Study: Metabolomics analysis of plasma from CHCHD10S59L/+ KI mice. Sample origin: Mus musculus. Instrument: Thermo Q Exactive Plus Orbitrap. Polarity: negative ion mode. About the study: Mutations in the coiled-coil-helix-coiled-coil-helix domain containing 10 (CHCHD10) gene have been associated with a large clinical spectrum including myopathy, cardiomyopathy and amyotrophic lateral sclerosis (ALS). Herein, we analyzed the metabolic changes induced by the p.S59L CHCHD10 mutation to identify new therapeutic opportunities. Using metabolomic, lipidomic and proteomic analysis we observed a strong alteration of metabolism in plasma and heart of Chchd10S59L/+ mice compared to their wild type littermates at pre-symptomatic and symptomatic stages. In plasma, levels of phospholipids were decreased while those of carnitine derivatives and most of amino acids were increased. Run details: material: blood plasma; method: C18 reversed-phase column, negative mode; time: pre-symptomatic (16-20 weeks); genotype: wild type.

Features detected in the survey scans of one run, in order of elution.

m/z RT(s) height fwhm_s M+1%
419.167 698 2.1e5 3 -
451.271 698 1.4e5 4 -
114.933 698 6.0e5 5 -
351.180 698 5.0e5 4 18
511.249 699 2.9e5 3 33
395.206 699 1.8e5 10 -
420.251 699 1.7e5 2 -
311.223 699 5.2e5 4 19
394.891 699 2.0e5 108 -
395.292 699 1.5e5 4 -
146.960 699 6.0e5 5 -
164.927 699 5.1e5 232 -
245.176 699 1.8e5 4 -
208.098 700 1.9e5 4 -
385.235 700 1.7e5 4 -
379.211 700 1.2e5 4 -
293.213 700 1.2e5 4 -
307.192 700 3.7e5 4 21
492.355 700 1.6e5 3 34
207.967 700 1.4e5 37 -
333.137 700 1.3e5 22 -
213.149 700 2.5e5 4 -
343.250 701 5.1e5 14 24
117.918 701 7.6e5 3 -
411.238 702 1.7e5 12 -
130.983 702 1.5e5 37 -
301.166 702 1.4e5 5 -
353.234 702 2.9e5 5 -
273.208 702 6.9e5 4 18
241.145 702 3.6e5 5 16
351.218 702 2.1e5 8 -
114.933 702 5.2e5 2 -
341.196 702 1.8e5 4 -
365.219 702 1.1e5 3 -
345.229 703 1.2e5 5 -
257.049 704 3.1e5 3 -
92.928 704 1.7e5 159 -
251.166 704 1.3e5 3 -
342.229 704 1.2e5 4 -
313.203 704 1.9e5 6 -
193.087 704 1.4e5 6 -
114.933 704 5.4e5 3 -
431.185 705 5.2e5 3 21
283.192 705 1.6e5 10 -
511.249 705 3.1e5 3 39
351.179 705 4.3e5 4 24
315.218 705 2.1e5 3 -
419.167 705 1.3e5 3 -
146.960 706 5.9e5 3 -
339.218 706 3.9e5 7 22
827.004 706 1.2e5 3 69
365.195 706 4.8e5 5 -
323.223 706 1.2e5 5 -
298.239 707 1.5e5 3 -
341.161 707 1.2e5 4 -
341.129 707 1.5e5 2 -
114.933 707 5.7e5 6 -
347.146 707 4.6e5 3 19
415.133 707 2.6e5 2 -
269.176 707 2.3e5 4 16
433.183 707 1.8e5 3 -
523.262 708 2.2e5 4 37
455.275 708 3.9e5 4 26
373.260 708 1.2e5 8 -
360.276 709 2.5e5 3 -
377.258 709 1.1e5 4 -
194.924 710 2.3e5 161 -
146.960 710 6.3e5 7 -
146.938 710 2.7e5 39 -
119.034 711 3.5e5 120 -
371.208 712 1.1e5 4 -
358.261 712 4.7e5 4 30
253.181 713 1.6e5 3 -
370.260 713 1.4e5 4 -
242.184 713 1.2e5 5 -
423.199 713 2.3e5 3 29
355.211 713 7.4e5 3 18
279.161 713 4.4e5 3 16
284.224 713 1.9e5 3 -
401.255 713 1.2e5 7 -
241.181 714 7.3e5 5 -
114.933 714 5.0e5 4 -
377.195 714 1.8e5 6 -
578.311 714 1.6e5 7 34
433.183 714 6.9e5 3 24
427.166 714 2.0e5 3 -
311.185 715 6.0e5 3 20
379.172 715 2.8e5 3 21
501.170 715 2.5e5 3 29
569.158 715 1.3e5 3 -
310.211 715 2.5e5 6 -
487.344 716 2.0e5 3 33
495.153 716 1.5e5 4 -
533.349 716 1.4e5 3 37
146.960 716 6.0e5 5 -
269.138 717 1.1e5 10 -
580.327 717 1.8e5 4 35
117.918 717 7.2e5 1 -
360.276 718 3.4e5 3 21
283.153 718 1.8e5 3 20
